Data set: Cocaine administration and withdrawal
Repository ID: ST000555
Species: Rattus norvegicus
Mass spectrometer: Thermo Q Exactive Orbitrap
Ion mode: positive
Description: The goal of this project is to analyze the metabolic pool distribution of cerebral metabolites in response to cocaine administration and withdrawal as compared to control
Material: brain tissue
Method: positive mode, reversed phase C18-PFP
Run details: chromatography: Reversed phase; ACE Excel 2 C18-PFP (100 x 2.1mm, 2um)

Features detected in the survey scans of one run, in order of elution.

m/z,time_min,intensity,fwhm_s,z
860.4,4.57,7.8e4,3,-
605.9,4.57,5.9e4,2,-
832.8,4.57,4.4e4,3,1
617.4,4.57,2.9e4,3,-
628.3,4.59,6.1e4,2,1
316.3,4.59,4.0e4,3,-
317.3,4.59,3.4e4,2,-
608.4,4.59,2.9e4,4,-
624.0,4.59,3.0e4,3,-
507.1,4.59,2.7e4,3,-
639.2,4.60,2.6e4,3,-
640.5,4.61,3.5e4,1,1
651.6,4.61,3.0e4,2,-
646.0,4.62,2.7e4,2,-
648.1,4.62,2.7e4,4,-
206.3,4.62,5.3e4,2,-
912.8,4.62,4.4e4,2,-
648.6,4.62,3.5e4,4,-
532.6,4.62,2.8e4,2,-
969.1,4.63,6.8e4,3,-
907.7,4.63,2.9e4,4,1
527.6,4.63,2.8e4,2,-
541.5,4.64,4.9e4,3,-
533.1,4.64,4.1e4,3,1
551.2,4.64,2.7e4,2,-
550.5,4.65,4.5e4,3,-
542.0,4.65,4.0e4,3,1
216.2,4.65,2.8e4,5,-
545.1,4.65,2.6e4,3,-
567.9,4.65,7.2e4,2,1
694.3,4.65,3.3e4,2,-
700.8,4.65,3.1e4,2,-
552.0,4.65,3.0e4,3,-
934.4,4.65,2.6e4,2,-
559.6,4.66,3.0e4,3,-
566.2,4.66,2.8e4,3,-
577.9,4.67,5.0e4,2,1
577.2,4.67,6.2e4,3,-
160.3,4.67,5.4e4,6,-
583.6,4.67,4.7e4,3,-
242.2,4.67,4.7e4,4,-
586.4,4.67,4.2e4,3,-
727.3,4.67,2.9e4,2,1
580.6,4.67,2.8e4,3,-
94.3,4.68,4.2e4,11,-
587.0,4.68,3.2e4,4,1
270.2,4.68,2.8e4,3,-
749.4,4.68,2.6e4,2,-
590.5,4.68,2.6e4,4,-
594.3,4.69,8.3e4,2,1
603.1,4.69,7.4e4,2,-
592.9,4.69,4.1e4,1,1
591.7,4.69,3.9e4,2,-
589.7,4.69,2.7e4,3,-
261.3,4.69,2.6e4,5,-
95.2,4.69,8.6e4,3,-
612.4,4.69,5.9e4,2,-
261.0,4.69,4.6e4,2,-
596.0,4.69,4.3e4,3,-
760.3,4.69,4.1e4,2,1
608.4,4.69,3.7e4,2,-
316.2,4.69,3.0e4,2,-
618.2,4.69,2.9e4,2,-
605.2,4.70,3.6e4,3,1
751.7,4.70,2.9e4,2,-
524.4,4.70,2.7e4,3,-
994.7,4.70,2.6e4,2,-
613.3,4.71,5.9e4,3,1
622.3,4.71,5.5e4,3,-
625.8,4.71,5.4e4,3,1
520.6,4.71,4.3e4,3,1
92.5,4.71,3.1e4,7,-
517.9,4.71,2.9e4,2,-
243.1,4.71,2.6e4,6,-
535.8,4.71,5.1e4,3,1
629.1,4.71,5.0e4,2,1
638.3,4.71,3.6e4,4,-
624.6,4.71,3.4e4,2,-
543.2,4.72,5.2e4,2,-
544.1,4.72,4.3e4,3,-
640.2,4.72,4.1e4,1,1
545.5,4.72,3.4e4,3,-
656.9,4.72,3.3e4,3,1
627.7,4.72,3.1e4,2,-
534.8,4.72,3.0e4,3,-
268.4,4.72,2.9e4,7,-
646.0,4.72,2.9e4,4,-
633.2,4.72,2.8e4,3,-
626.2,4.72,2.8e4,2,1
395.4,4.73,5.9e4,3,-
379.2,4.73,4.1e4,2,-
525.0,4.73,4.0e4,3,-
648.9,4.73,3.5e4,2,-
531.9,4.73,3.4e4,3,-
527.7,4.73,3.3e4,4,-
401.4,4.74,4.8e4,3,1
535.4,4.74,4.6e4,3,-
911.8,4.74,3.4e4,2,-
650.8,4.74,3.3e4,2,-
664.9,4.74,3.2e4,1,1
916.2,4.74,3.1e4,2,-
557.8,4.74,2.7e4,2,-
935.7,4.74,6.9e4,5,-
550.0,4.74,4.5e4,3,-
980.9,4.74,4.5e4,3,-
556.9,4.74,3.7e4,2,-
826.1,4.74,2.9e4,2,1
853.4,4.75,4.4e4,3,-
244.2,4.76,7.9e4,2,1
228.2,4.76,6.1e4,3,-
921.3,4.77,5.0e4,4,-
206.9,4.77,3.7e4,11,-
194.1,4.77,3.1e4,18,-
442.4,4.77,2.6e4,4,-
968.1,4.77,5.5e4,2,-
943.1,4.77,3.7e4,4,-
962.7,4.78,1.2e5,4,-
594.3,4.79,2.6e4,2,-
886.5,4.80,5.2e4,2,-
849.1,4.80,2.8e4,2,-
988.0,4.81,9.5e4,4,-
922.8,4.81,5.3e4,3,-
950.1,4.82,1.1e5,3,1
990.7,4.82,1.0e5,2,1
986.0,4.82,9.9e4,4,-
963.3,4.82,8.1e4,3,-
927.7,4.82,6.6e4,4,-
967.0,4.82,6.2e4,4,1
939.9,4.82,5.6e4,3,-
922.0,4.82,4.8e4,3,-
982.9,4.82,4.4e4,5,-
976.1,4.83,9.4e4,3,-
917.0,4.83,9.2e4,2,-
977.5,4.83,9.2e4,2,1
961.8,4.83,9.1e4,3,-
925.1,4.83,8.4e4,4,-
951.0,4.83,8.1e4,3,-
999.0,4.83,6.8e4,3,-
919.9,4.83,5.2e4,2,-
984.0,4.83,5.2e4,3,1
988.4,4.83,4.1e4,3,-
242.1,4.83,4.1e4,2,-
784.0,4.83,3.7e4,4,-
894.9,4.83,3.5e4,3,-
986.7,4.83,3.3e4,2,-
893.7,4.83,3.3e4,3,-
760.0,4.83,3.2e4,3,-
955.9,4.83,2.6e4,8,-
929.8,4.83,9.1e4,3,-
901.4,4.83,7.4e4,4,-
947.8,4.83,7.0e4,3,-
979.8,4.83,6.5e4,5,-
953.7,4.83,6.4e4,3,-
95.1,4.83,6.4e4,4,-
855.7,4.83,5.3e4,4,-
219.1,4.83,3.2e4,4,-
974.6,4.84,7.9e4,3,1
935.5,4.84,6.8e4,4,-
900.9,4.84,4.5e4,3,-
892.8,4.85,1.1e5,4,-
852.6,4.85,8.0e4,4,-
850.2,4.85,7.6e4,1,-
777.5,4.85,5.5e4,4,-
206.1,4.85,4.3e4,8,-
117.4,4.85,3.2e4,2,-
932.8,4.85,2.6e4,2,1
934.5,4.86,4.0e4,3,-
896.8,4.86,4.0e4,4,-
882.2,4.86,2.7e4,3,-
989.7,4.86,2.6e4,4,-
937.1,4.86,6.0e4,7,-
874.7,4.86,5.2e4,3,-
920.5,4.86,4.6e4,5,-
832.1,4.86,3.9e4,1,1
865.5,4.86,3.6e4,3,-
739.8,4.86,3.6e4,2,-
886.7,4.86,3.4e4,2,-
843.4,4.86,3.2e4,4,-
982.0,4.86,3.1e4,2,-
945.8,4.86,2.9e4,4,-
919.5,4.86,2.9e4,3,-
868.6,4.86,2.9e4,3,-
803.3,4.87,6.2e4,3,-
906.8,4.87,4.6e4,5,1
889.6,4.87,4.6e4,1,-
851.9,4.88,4.2e4,5,-
944.4,4.88,3.0e4,2,-
980.5,4.89,5.3e4,3,-
811.7,4.89,3.5e4,6,-
918.1,4.89,3.5e4,5,-
94.4,4.89,3.3e4,8,-
352.1,4.89,3.0e4,3,-
276.2,4.89,2.7e4,2,-
376.1,4.89,9.7e4,2,-
404.6,4.89,6.7e4,3,-
408.4,4.89,5.6e4,4,-
406.3,4.89,5.1e4,3,-
374.1,4.89,4.0e4,3,-
345.4,4.89,3.4e4,3,-
378.9,4.89,3.1e4,2,-
931.5,4.89,3.1e4,2,-
297.4,4.89,3.1e4,3,-
277.0,4.89,3.1e4,7,-
329.1,4.89,2.8e4,3,-
875.6,4.89,2.8e4,4,-
403.7,4.89,2.7e4,3,-
389.3,4.89,2.6e4,3,-
376.9,4.90,1.0e5,3,-
405.6,4.90,8.5e4,3,-
265.0,4.90,8.3e4,3,-
390.6,4.90,7.1e4,3,1
293.7,4.90,6.5e4,7,-
404.9,4.90,6.5e4,3,-
407.7,4.90,6.3e4,1,-
292.2,4.90,4.5e4,3,-
296.0,4.90,4.2e4,3,-
545.3,4.90,4.0e4,2,1
409.6,4.90,3.9e4,2,-
404.1,4.90,3.4e4,2,-
447.3,4.90,3.1e4,3,-
310.3,4.90,2.7e4,5,-
312.7,4.90,2.7e4,3,-
445.0,4.90,2.7e4,2,-
808.8,4.90,2.6e4,4,-
511.4,4.90,2.6e4,5,-
253.1,4.91,9.0e4,3,-
262.9,4.91,9.0e4,3,-
408.7,4.91,8.6e4,3,-
391.0,4.91,4.2e4,4,-
382.9,4.91,3.8e4,2,-
365.1,4.91,3.7e4,3,-
296.3,4.91,3.6e4,6,-
410.3,4.91,3.6e4,2,-
390.1,4.91,3.4e4,4,-
936.9,4.91,3.0e4,3,-
403.3,4.91,2.6e4,3,-
266.1,4.91,2.6e4,3,-
298.2,4.91,2.6e4,4,-
294.1,4.92,7.0e4,4,-
270.1,4.92,5.2e4,3,-
275.0,4.92,2.7e4,3,-
415.4,4.92,2.7e4,3,-
845.0,4.92,2.7e4,1,-
252.4,4.92,2.7e4,7,-
113.2,4.92,3.0e4,20,-
164.3,4.93,5.2e4,27,-
195.9,4.94,1.0e5,16,-
966.0,4.94,4.9e4,2,-
500.2,4.94,4.3e4,3,1
293.3,4.94,4.1e4,3,-
470.2,4.94,2.7e4,5,-
505.6,4.94,5.7e4,4,1
204.2,4.94,3.5e4,8,-
179.2,4.95,7.5e4,3,-
95.0,4.95,4.4e4,3,-
350.2,4.96,2.7e4,3,-
473.5,4.97,8.0e4,2,1
451.2,4.97,4.9e4,2,1
467.3,4.97,4.3e4,3,-
498.2,4.97,4.9e4,2,1
883.9,4.97,2.7e4,4,-
250.1,4.98,3.3e4,3,-
503.4,4.98,3.0e4,3,-
343.3,4.98,2.8e4,2,-
960.8,4.98,2.7e4,4,-
304.1,5.00,3.1e4,5,-
326.4,5.00,7.4e4,2,-
232.1,5.00,5.2e4,3,-
215.2,5.00,4.5e4,3,-
264.0,5.00,3.7e4,2,-
384.1,5.00,3.4e4,2,-
269.1,5.01,6.0e4,4,-
258.1,5.01,3.5e4,4,-
300.2,5.02,6.4e4,3,-
237.1,5.02,3.2e4,5,-
254.2,5.02,2.8e4,9,-
241.1,5.02,2.6e4,4,-
195.2,5.02,8.6e4,7,-
299.2,5.02,5.2e4,4,-
233.3,5.02,4.7e4,6,-
248.1,5.03,4.3e4,3,-
231.2,5.03,3.2e4,8,-
234.0,5.04,1.0e5,3,-
335.2,5.04,6.8e4,3,-
271.1,5.04,4.9e4,4,-
95.3,5.04,4.1e4,4,-
357.2,5.04,2.7e4,7,-
239.2,5.05,5.7e4,5,-
558.3,5.05,3.8e4,2,1
563.4,5.05,3.5e4,4,1
528.3,5.05,2.7e4,4,-
389.2,5.05,6.6e4,3,-
391.2,5.05,6.0e4,3,-
373.2,5.05,3.2e4,3,-
334.0,5.06,6.9e4,2,-
339.3,5.06,4.9e4,3,-
216.2,5.06,4.4e4,16,-
144.3,5.06,3.3e4,13,-
393.2,5.06,2.7e4,3,-
284.1,5.07,7.7e4,3,-
525.4,5.07,4.9e4,3,-
310.2,5.07,3.2e4,3,-
394.3,5.07,3.0e4,10,-
519.9,5.07,7.8e4,3,1
267.2,5.07,4.8e4,4,-
220.2,5.07,3.6e4,26,-
400.4,5.07,3.2e4,3,-
329.3,5.07,3.1e4,8,-
261.9,5.08,6.8e4,3,-
302.1,5.08,3.0e4,4,-
454.2,5.08,2.8e4,3,-
570.2,5.09,6.9e4,2,1
545.5,5.09,5.5e4,2,1
347.2,5.09,5.0e4,3,-
539.2,5.09,3.9e4,4,-
426.4,5.09,3.1e4,2,-
502.9,5.09,3.0e4,5,-
523.3,5.09,2.7e4,2,-
538.1,5.09,2.6e4,4,-
296.2,5.10,4.4e4,3,-
327.3,5.10,3.0e4,6,-
296.1,5.10,3.5e4,8,-
511.9,5.10,2.7e4,4,-
245.2,5.11,7.0e4,4,-
244.1,5.11,6.5e4,3,-
251.2,5.11,6.1e4,3,-
228.3,5.11,5.4e4,3,-
621.6,5.11,3.2e4,6,-
275.1,5.11,3.2e4,3,-
616.3,5.11,2.6e4,3,-
260.0,5.12,1.1e5,2,-
95.5,5.12,8.8e4,4,-
243.2,5.12,3.6e4,5,-
591.5,5.12,2.8e4,2,-
261.1,5.13,3.5e4,9,-
194.3,5.13,3.1e4,8,-
242.2,5.13,2.9e4,7,-
354.3,5.13,1.1e5,2,1
359.3,5.13,7.8e4,2,-
382.4,5.13,3.7e4,3,-
276.1,5.13,3.2e4,6,-
456.0,5.13,3.2e4,3,-
383.0,5.14,8.4e4,3,-
455.7,5.14,5.2e4,3,-
202.1,5.14,4.2e4,19,-
236.1,5.14,4.1e4,4,-
595.3,5.14,3.8e4,5,-
343.9,5.14,3.5e4,3,-
598.2,5.14,3.5e4,6,-
345.1,5.14,3.4e4,4,-
590.0,5.14,3.4e4,2,-
489.4,5.14,2.8e4,3,-
349.2,5.14,2.6e4,2,-
167.1,5.15,8.5e4,19,-
191.2,5.15,5.5e4,9,-
322.3,5.15,4.1e4,2,-
575.2,5.15,3.6e4,3,1
377.1,5.15,3.2e4,5,-
259.2,5.15,3.0e4,9,-
441.2,5.15,2.6e4,8,-
157.2,5.15,2.6e4,30,-
200.1,5.15,5.2e4,12,-
466.2,5.15,4.6e4,3,-
297.2,5.15,4.4e4,7,-
320.1,5.15,3.8e4,3,-
574.2,5.15,3.0e4,3,-
305.3,5.15,2.8e4,5,-
240.2,5.15,2.7e4,3,-
343.1,5.16,5.0e4,3,-
119.1,5.16,4.6e4,6,-
294.0,5.16,4.6e4,3,-
611.5,5.16,3.8e4,3,-
179.4,5.16,3.6e4,6,-
330.4,5.16,3.6e4,2,-
88.2,5.16,3.5e4,11,-
387.3,5.16,3.4e4,5,-
597.3,5.16,2.6e4,10,-
235.2,5.17,8.2e4,2,-
105.1,5.17,8.1e4,16,-
341.9,5.17,8.2e4,2,-
426.2,5.17,7.0e4,2,1
642.2,5.17,6.7e4,2,1
425.5,5.17,4.2e4,5,-
617.5,5.17,3.5e4,3,-
679.6,5.17,3.0e4,3,-
249.2,5.18,2.7e4,9,-
457.4,5.19,2.8e4,3,-
623.4,5.19,2.6e4,5,-
281.2,5.20,5.7e4,3,-
162.1,5.20,2.6e4,22,-
374.2,5.20,2.6e4,3,-
284.1,5.20,8.7e4,2,-
314.1,5.20,8.7e4,2,-
365.3,5.20,3.8e4,4,-
319.2,5.20,3.3e4,6,-
286.2,5.20,3.2e4,16,-
256.1,5.20,3.1e4,7,-
192.2,5.20,2.9e4,10,-
268.2,5.21,4.7e4,5,-
285.2,5.21,4.3e4,5,-
